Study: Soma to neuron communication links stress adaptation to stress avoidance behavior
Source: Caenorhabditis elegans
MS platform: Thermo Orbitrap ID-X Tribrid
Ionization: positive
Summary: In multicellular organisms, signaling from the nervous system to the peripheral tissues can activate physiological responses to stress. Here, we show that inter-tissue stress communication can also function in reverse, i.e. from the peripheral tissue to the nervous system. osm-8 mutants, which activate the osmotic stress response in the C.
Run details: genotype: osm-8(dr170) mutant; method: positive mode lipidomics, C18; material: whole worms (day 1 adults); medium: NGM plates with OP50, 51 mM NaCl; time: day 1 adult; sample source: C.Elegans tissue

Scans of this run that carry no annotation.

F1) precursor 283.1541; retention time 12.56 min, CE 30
54.9310 (100), 51.2843 (98), 160.7225 (89)

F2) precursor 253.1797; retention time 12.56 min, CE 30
213.1940 (100), 67.5908 (86)

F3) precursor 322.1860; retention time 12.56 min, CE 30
228.2855 (100), 99.0444 (95), 67.9695 (94), 119.0448 (90), 155.8064 (85)

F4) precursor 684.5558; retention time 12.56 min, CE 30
88.5892 (100), 143.4624 (87), 96.2158 (76), 109.4891 (75)

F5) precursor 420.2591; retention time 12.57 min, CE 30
59.0602 (100), 97.0642 (77), 88.1122 (54), 69.1552 (50), 159.4529 (49), 143.4627 (47)

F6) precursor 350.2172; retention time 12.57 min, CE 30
54.5020 (100), 246.3428 (98), 102.2002 (96), 193.4771 (92), 112.4537 (88), 101.3536 (86), 100.0823 (82)

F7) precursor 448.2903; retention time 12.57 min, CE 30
88.1120 (100), 59.0604 (27), 121.0633 (19), 67.8913 (16)

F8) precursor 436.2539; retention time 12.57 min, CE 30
149.0232 (100), 167.0342 (29), 71.0855 (9), 191.7887 (8), 338.7067 (8)

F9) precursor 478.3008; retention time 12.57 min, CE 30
88.1117 (100), 59.0604 (20), 156.9164 (11), 60.8866 (10)

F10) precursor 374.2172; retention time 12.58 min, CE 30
88.1122 (100), 74.0966 (72), 155.0376 (39), 84.9413 (33), 70.0757 (33), 105.0546 (30)

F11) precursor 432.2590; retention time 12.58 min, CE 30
88.1117 (100), 59.0600 (27), 62.7697 (25), 74.9133 (24), 62.3351 (23), 427.6251 (19), 65.1054 (19)

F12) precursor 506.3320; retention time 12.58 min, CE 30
88.1120 (100), 59.0603 (45), 123.0811 (37), 183.1006 (33), 295.9991 (29), 68.9526 (27)
